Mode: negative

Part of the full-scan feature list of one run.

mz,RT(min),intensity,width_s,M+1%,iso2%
693.235,36.22,5.2e3,16,38,-
681.335,36.22,3.2e3,9,-,-
1211.574,36.26,3.3e3,32,56,-
438.932,36.26,2.3e3,101,-,-
1095.528,36.31,2.2e4,15,60,-
677.285,36.31,1.3e4,17,38,-
285.041,36.31,8.3e3,17,-,-
931.255,36.31,7.6e3,15,41,-
1165.531,36.31,6.5e3,19,-,-
1051.538,36.31,6.2e3,19,-,-
757.201,36.31,6.1e3,17,36,-
693.279,36.31,5.7e3,21,49,-
1166.575,36.31,5.1e3,21,73,-
1049.522,36.31,4.5e3,15,51,-
675.269,36.31,4.5e3,17,31,-
1180.545,36.31,4.4e3,12,-,-
1163.517,36.31,3.4e3,12,-,-
593.283,36.31,3.4e3,21,-,-
1271.508,36.31,2.5e3,15,-,-
1214.682,36.31,2.3e3,26,-,-
1273.513,36.31,2.2e3,15,-,-
766.309,36.35,6.0e3,10,74,-
907.291,36.35,5.2e3,15,40,-
1387.608,36.35,4.9e3,12,64,99
1108.561,36.35,2.4e3,12,-,-
1087.515,36.35,2.3e3,15,-,-
759.308,36.35,2.3e3,12,-,-
1166.516,36.35,2.2e3,14,-,-
691.320,36.39,2.0e4,15,39,7
967.314,36.39,1.5e4,14,56,18
659.287,36.39,9.0e3,14,69,-
1227.570,36.39,5.9e3,12,69,-
881.275,36.39,5.4e3,14,41,-
686.310,36.39,5.0e3,12,73,-
1088.534,36.39,4.7e3,12,45,-
1373.631,36.39,4.5e3,12,70,-
819.298,36.39,3.0e3,12,-,-
707.295,36.43,3.1e3,18,-,-
753.227,36.43,3.0e3,16,35,-
839.207,36.47,4.2e3,23,41,-
630.185,36.47,3.8e3,18,50,-
666.294,36.47,3.4e3,13,59,-
445.079,36.47,2.3e3,22,-,-
1261.611,36.50,5.7e3,14,54,-
1215.605,36.50,3.9e3,13,-,-
603.280,36.54,1.0e4,21,29,-
1308.592,36.54,3.0e3,10,-,-
728.275,36.54,2.8e3,83,-,-
647.294,36.54,2.6e3,22,-,-
881.194,36.57,5.6e3,13,52,37
959.212,36.60,1.9e4,14,43,-
422.610,36.60,1.1e4,13,45,-
913.207,36.60,7.2e3,13,38,-
281.743,36.60,5.9e3,13,40,-
975.178,36.60,2.7e3,11,-,-
785.197,36.60,2.2e3,14,-,-
845.178,36.63,5.5e3,18,36,-
1065.188,36.63,5.4e3,14,53,104
1099.686,36.63,3.4e3,117,68,-
921.272,36.63,2.9e3,13,71,-
1156.486,36.65,4.3e3,8,91,-
829.324,36.65,2.1e3,14,-,-
1134.491,36.71,6.3e3,12,65,-
159.708,36.71,5.8e3,11,-,-
1030.527,36.73,2.7e4,13,60,16
1066.502,36.73,2.3e4,13,56,51
1212.518,36.73,1.2e4,12,63,-
358.850,36.73,1.1e4,10,53,-
160.957,36.73,9.9e3,25,-,-
1110.453,36.73,9.0e3,10,51,100
1206.496,36.73,7.7e3,10,59,-
1120.558,36.73,6.9e3,13,64,-
162.954,36.73,6.5e3,79,-,-
1318.484,36.73,5.2e3,9,-,-
1428.611,36.73,5.2e3,8,-,-
1320.491,36.73,4.7e3,9,-,-
1093.521,36.73,4.5e3,12,55,-
865.300,36.73,3.7e3,105,-,-
1379.640,36.73,3.6e3,10,-,-
572.264,36.73,3.3e3,10,-,-
1211.576,36.76,1.6e4,13,55,54
569.089,36.76,6.3e3,13,-,-
1325.569,36.76,4.6e3,12,-,-
222.956,36.76,4.2e3,161,-,-
1327.586,36.76,3.4e3,18,-,-
1127.558,36.80,1.9e4,10,58,20
991.315,36.80,5.8e3,12,-,-
621.184,36.80,3.0e3,13,-,-
531.083,36.80,2.9e3,19,-,-
491.074,36.80,2.7e3,18,-,-
605.069,36.80,2.3e3,15,-,-
216.558,36.82,2.7e4,19,20,-
239.561,36.82,2.3e4,19,25,-
615.096,36.82,2.2e4,21,30,-
144.372,36.82,1.3e4,16,-,-
515.039,36.82,1.1e4,21,-,-
159.708,36.82,9.7e3,12,-,-
513.041,36.82,8.6e3,25,30,-
913.245,36.82,7.6e3,10,52,-
563.072,36.82,7.3e3,18,-,-
459.094,36.82,5.2e3,31,-,-
496.111,36.82,4.2e3,25,-,-
789.061,36.82,4.2e3,13,-,-
757.201,36.82,4.1e3,15,-,-
683.083,36.82,3.8e3,25,-,-
217.697,36.82,2.7e3,13,-,-
433.621,36.82,2.3e3,13,-,-
469.091,36.85,2.8e4,21,21,32
721.073,36.85,2.4e4,21,30,58
609.079,36.85,1.7e4,19,21,-
657.077,36.85,1.1e4,19,38,-
677.065,36.85,9.7e3,21,40,-
537.079,36.85,8.7e3,16,-,-
675.067,36.85,8.3e3,16,-,-
326.543,36.85,5.1e3,19,-,-
313.057,36.85,4.9e3,18,-,-
814.252,36.85,3.7e3,21,-,-
563.085,36.85,3.2e3,25,-,-
327.542,36.85,3.0e3,15,-,-
652.798,36.85,2.8e3,9,-,-
579.044,36.85,2.8e3,18,-,-
523.147,36.87,8.9e3,15,-,-
850.213,36.87,8.9e3,21,39,-
273.555,36.87,6.0e3,21,-,-
539.075,36.87,2.6e3,15,-,-
478.061,36.87,2.6e3,53,-,-
1126.524,36.90,2.1e4,13,49,41
378.857,36.90,9.9e3,11,65,-
1125.537,36.90,3.4e3,8,-,-
1214.686,36.90,3.0e3,37,68,-
1090.548,36.92,2.0e4,13,57,22
1315.585,36.92,9.3e3,8,59,26
1272.531,36.92,8.9e3,11,49,-
1172.474,36.92,8.8e3,15,50,-
1266.515,36.92,6.3e3,11,-,-
602.275,36.92,3.9e3,8,-,-
1212.596,36.92,3.7e3,9,-,-
438.932,36.92,2.4e3,46,-,-
1210.592,36.95,1.3e4,12,-,-
1170.477,36.95,7.7e3,10,49,-
1194.515,36.95,6.0e3,11,-,-
909.305,36.95,4.6e3,7,-,-
1378.507,36.95,4.6e3,7,-,-
1136.645,36.95,3.5e3,13,-,-
1153.543,36.95,2.4e3,10,-,-
825.248,36.98,2.5e4,15,41,-
1183.543,36.98,5.7e3,9,-,-
1213.679,36.98,3.8e3,41,-,-
839.206,36.98,3.0e3,13,-,-
944.320,36.98,2.9e3,161,-,-
207.060,37.01,7.3e3,283,-,-
907.292,37.01,2.5e3,8,-,-
649.368,37.01,2.1e3,56,-,-
417.094,37.05,2.1e3,39,-,-
739.342,37.08,5.7e3,31,-,-
877.335,37.08,5.0e3,236,-,-
1373.632,37.08,3.6e3,10,71,-
873.249,37.08,3.5e3,10,72,-
681.337,37.08,2.8e3,14,-,-
283.062,37.08,2.7e3,14,-,-
398.125,37.08,2.3e3,14,-,-
1244.536,37.12,5.6e3,10,59,-
1359.651,37.12,3.9e3,14,72,-
1405.656,37.12,3.8e3,14,83,-
1135.664,37.12,2.5e3,85,-,-
1282.525,37.15,1.9e4,12,65,85
1062.552,37.15,9.0e3,12,50,-
554.281,37.15,8.5e3,12,53,-
1098.530,37.15,7.7e3,14,59,51
921.270,37.15,4.6e3,14,52,-
369.526,37.15,4.3e3,10,-,-
1238.519,37.15,4.1e3,14,50,-
547.176,37.15,3.9e3,12,44,-
1144.479,37.15,3.7e3,10,67,-
1142.480,37.15,3.3e3,12,83,-
1152.588,37.15,3.1e3,8,-,-
535.111,37.15,2.8e3,20,-,-
525.199,37.15,2.6e3,17,-,-
761.268,37.15,2.4e3,22,-,-
1350.512,37.15,2.3e3,12,-,-
356.935,37.15,2.3e3,26,-,-
1180.545,37.18,9.1e3,12,53,21
725.326,37.18,8.4e3,14,59,-
1166.519,37.18,3.8e3,10,51,45
484.078,37.18,2.7e3,49,-,-
162.954,37.22,5.4e3,35,-,-
715.261,37.22,3.3e3,16,-,-
1227.609,37.22,2.5e3,6,-,-
745.273,37.25,1.5e4,14,39,9
675.269,37.25,9.6e3,18,38,-
699.267,37.25,7.6e3,14,42,-
897.256,37.25,7.5e3,12,48,69
338.643,37.25,7.3e3,14,36,-
713.262,37.25,5.6e3,12,-,-
725.271,37.25,4.1e3,26,39,-
225.764,37.25,3.6e3,10,38,-
354.937,37.25,3.2e3,38,-,-
767.257,37.25,3.2e3,14,-,-
551.272,37.25,2.9e3,24,-,-
1090.548,37.29,1.4e4,12,55,-
903.260,37.29,5.3e3,14,48,-
1092.520,37.29,3.9e3,10,73,-
460.914,37.29,3.2e3,39,-,-
891.297,37.32,1.2e4,12,49,-
861.213,37.32,3.2e3,19,-,-
868.226,37.32,2.8e3,8,-,-
901.245,37.35,1.0e4,13,48,-
1112.509,37.35,6.8e3,9,32,-
653.341,37.38,4.8e3,16,-,-
614.176,37.38,3.3e3,11,-,-
908.291,37.38,2.7e3,12,-,-
1178.523,37.38,2.7e3,7,-,-
431.099,37.41,2.5e4,14,23,-
1147.539,37.41,1.9e4,11,36,-
1252.516,37.41,1.2e4,9,78,103
1068.519,37.41,1.1e4,12,60,42
539.275,37.41,1.0e4,11,-,-
759.216,37.44,6.8e3,12,-,-
1229.359,37.44,6.0e3,12,59,-
499.086,37.44,3.0e3,11,-,-
761.068,37.47,5.9e3,24,-,-
541.097,37.47,4.4e3,18,-,-
745.051,37.47,3.1e3,10,-,-
259.558,37.50,5.5e3,20,-,-
739.085,37.50,5.1e3,20,-,-
865.221,37.50,4.5e3,9,56,-
649.073,37.50,4.3e3,9,-,-
897.033,37.50,2.6e3,12,-,-
223.484,37.50,2.3e3,12,-,-
1041.642,37.50,2.2e3,38,-,-
587.103,37.53,2.6e4,23,25,-
1320.842,37.53,1.5e4,12,41,-
1321.176,37.53,1.1e4,12,46,-
871.231,37.53,5.0e3,14,55,-
741.081,37.53,4.2e3,10,-,-
763.064,37.53,3.6e3,25,-,-
743.056,37.53,3.5e3,14,-,-
237.563,37.53,2.6e3,20,-,-
491.120,37.53,2.5e3,18,-,-
543.113,37.53,2.4e3,18,-,-
927.259,37.56,5.7e3,10,-,-
1210.547,37.56,5.5e3,12,-,-
469.091,37.58,2.7e4,15,24,34
615.095,37.58,2.0e4,15,25,-
144.372,37.58,2.0e4,14,-,-
239.560,37.58,2.0e4,14,-,-
563.072,37.58,1.2e4,12,33,-
513.041,37.58,1.2e4,14,-,-
515.039,37.58,1.0e4,15,-,-
657.077,37.58,1.0e4,17,-,-
569.089,37.58,9.8e3,14,-,-
677.065,37.58,9.6e3,15,-,-
921.269,37.58,9.0e3,9,-,-
159.708,37.58,8.4e3,14,-,-
850.213,37.58,6.8e3,15,-,-
1320.176,37.58,6.7e3,18,-,-
935.225,37.58,6.4e3,12,77,-
326.543,37.58,6.1e3,12,-,-
1047.513,37.58,5.6e3,15,52,-
273.554,37.58,5.0e3,12,-,-
814.251,37.58,4.6e3,14,-,-
579.046,37.58,4.4e3,14,-,-
491.073,37.58,4.1e3,17,-,-
563.086,37.58,3.1e3,10,-,-
683.082,37.58,2.9e3,12,-,-
1091.549,37.58,2.8e3,7,-,-
295.061,37.58,2.6e3,14,-,-
721.072,37.61,2.0e4,17,28,62
609.078,37.61,1.7e4,17,-,-
675.067,37.61,1.2e4,15,-,-
433.621,37.61,7.8e3,9,-,-
523.146,37.61,7.8e3,15,-,-
537.079,37.61,7.7e3,14,-,-
313.072,37.61,6.9e3,14,-,-
496.110,37.61,4.6e3,15,-,-
631.059,37.61,4.5e3,15,-,-
1089.208,37.61,3.6e3,10,-,-
1079.379,37.69,1.2e4,15,150,-
1180.535,37.69,8.6e3,12,-,-
1306.600,37.72,2.1e4,6,98,-
1100.531,37.72,1.9e4,20,-,-
1096.544,37.72,1.9e4,15,-,-
1078.297,37.72,1.7e4,12,72,-
382.186,37.72,1.6e4,18,-,-
1077.939,37.72,7.2e3,12,195,-
269.641,37.74,2.8e4,14,-,-
1276.498,37.74,2.0e4,5,-,-
1258.519,37.74,2.0e4,12,-,-
1072.524,37.74,1.8e4,17,60,-
1078.760,37.74,1.5e4,14,-,-
1116.473,37.74,1.4e4,14,-,-
1078.930,37.74,9.9e3,11,193,-
1078.159,37.74,9.6e3,14,-,-
1079.817,37.74,6.5e3,14,-,-
627.264,37.76,1.2e4,14,-,-
1079.188,37.76,9.8e3,11,-,-
1078.133,37.76,9.5e3,17,-,-
1080.716,37.76,7.7e3,15,-,-
1077.997,37.76,6.6e3,11,252,-
1080.660,37.78,1.4e4,11,-,-
1177.469,37.78,1.2e4,17,-,-
1078.901,37.78,9.4e3,15,162,-
1140.467,37.78,8.1e3,18,-,-
1078.412,37.81,2.7e4,12,57,-
1178.476,37.81,2.0e4,14,66,-
1130.513,37.81,2.0e4,20,65,-
1077.548,37.81,1.8e4,12,-,-
1078.817,37.81,1.7e4,9,-,-
1078.353,37.81,1.7e4,14,76,-
1079.740,37.81,1.6e4,12,-,-
1277.501,37.81,1.6e4,14,-,-
1120.561,37.81,1.6e4,15,60,-
946.506,37.81,1.4e4,12,-,-
626.265,37.81,1.4e4,14,-,-
534.262,37.81,1.3e4,12,-,-
1108.560,37.81,1.1e4,20,-,-
1078.873,37.81,1.1e4,11,-,-
1078.242,37.81,8.8e3,15,73,-
1478.634,37.83,1.4e4,8,-,-
1075.558,37.83,7.9e3,5,-,-
1101.537,37.87,1.1e4,18,-,-
1164.516,37.87,8.7e3,10,-,-
162.954,37.87,8.0e3,100,-,-
1164.627,37.87,4.7e3,4,-,-
1147.698,37.92,1.2e4,664,-,-
1139.510,37.92,7.8e3,17,-,-
669.192,37.95,6.3e3,7,-,-
691.320,37.97,1.6e4,12,-,-
667.195,37.97,5.8e3,9,-,-
447.225,37.97,4.0e3,8,-,-
475.126,37.97,3.7e3,9,-,-
549.126,38.00,2.2e4,14,30,-
505.136,38.00,1.2e4,11,24,-
1343.855,38.00,6.3e3,12,189,-
1359.859,38.00,4.8e3,12,47,-
1360.190,38.00,4.3e3,12,-,-
301.072,38.00,4.2e3,10,-,-
509.131,38.04,5.6e3,16,-,-
220.959,38.07,2.1e4,352,-,-
795.238,38.07,1.4e4,15,40,-
595.147,38.07,2.4e3,10,-,-
463.125,38.14,9.1e3,19,-,-
1076.532,38.14,7.5e3,13,61,-
951.318,38.14,5.3e3,15,53,-
726.333,38.14,4.9e3,12,72,-
1329.642,38.14,4.2e3,8,-,-
1153.545,38.14,2.6e3,10,-,-
1361.675,38.14,2.4e3,8,-,-
689.305,38.17,8.2e3,15,36,-
1218.523,38.17,5.8e3,17,80,-
1134.538,38.20,2.2e4,13,61,23
1216.465,38.20,1.3e4,11,52,-
393.521,38.20,1.2e4,13,56,-
1224.573,38.20,9.1e3,9,59,-
1214.466,38.20,8.7e3,11,72,-
1264.506,38.20,5.0e3,7,49,-
1422.496,38.20,4.0e3,7,-,-
997.454,38.20,3.7e3,11,-,-
1214.683,38.20,3.3e3,92,-,-
1232.511,38.20,3.2e3,11,-,-
1483.651,38.20,3.0e3,9,-,-
1425.495,38.20,2.4e3,7,-,-
1180.407,38.20,2.1e3,9,-,-
1316.521,38.23,1.2e4,9,52,-
1238.504,38.23,8.7e3,9,60,42
701.305,38.23,7.9e3,15,29,-
1310.504,38.23,7.3e3,11,68,-
943.317,38.23,7.1e3,662,-,-
739.342,38.23,6.0e3,13,34,-
624.272,38.23,4.1e3,9,-,-
629.296,38.23,2.9e3,15,-,-
725.173,38.23,2.7e3,13,-,-
725.829,38.23,2.2e3,17,-,-
834.365,38.26,2.3e3,34,-,-
160.957,38.29,9.6e3,86,-,-
661.310,38.32,3.1e3,13,-,-
825.315,38.32,3.1e3,13,-,-
1045.221,38.35,2.7e4,13,45,70
275.086,38.35,2.4e4,13,35,-
955.210,38.35,9.2e3,13,40,-
1007.232,38.35,6.7e3,13,43,-
1174.362,38.35,5.6e3,13,62,26
905.177,38.35,5.1e3,12,40,-
929.215,38.35,4.3e3,12,49,-
1113.210,38.35,4.2e3,10,-,-
1115.207,38.35,3.7e3,10,35,-
924.170,38.35,2.6e3,10,-,-
469.625,38.35,2.6e3,10,-,-
206.314,38.35,2.5e3,8,-,-
823.236,38.35,2.1e3,17,63,-
907.175,38.39,5.7e3,12,-,-
398.125,38.39,3.0e3,12,-,-
807.837,38.39,2.5e3,10,91,-
1001.215,38.39,2.3e3,8,-,-
1229.622,38.42,4.0e3,11,-,-
635.331,38.42,3.8e3,13,-,-
1055.307,38.42,2.4e3,15,42,-
1125.540,38.46,5.1e3,11,71,-
975.319,38.46,3.5e3,13,-,-
923.288,38.49,2.1e4,13,44,12
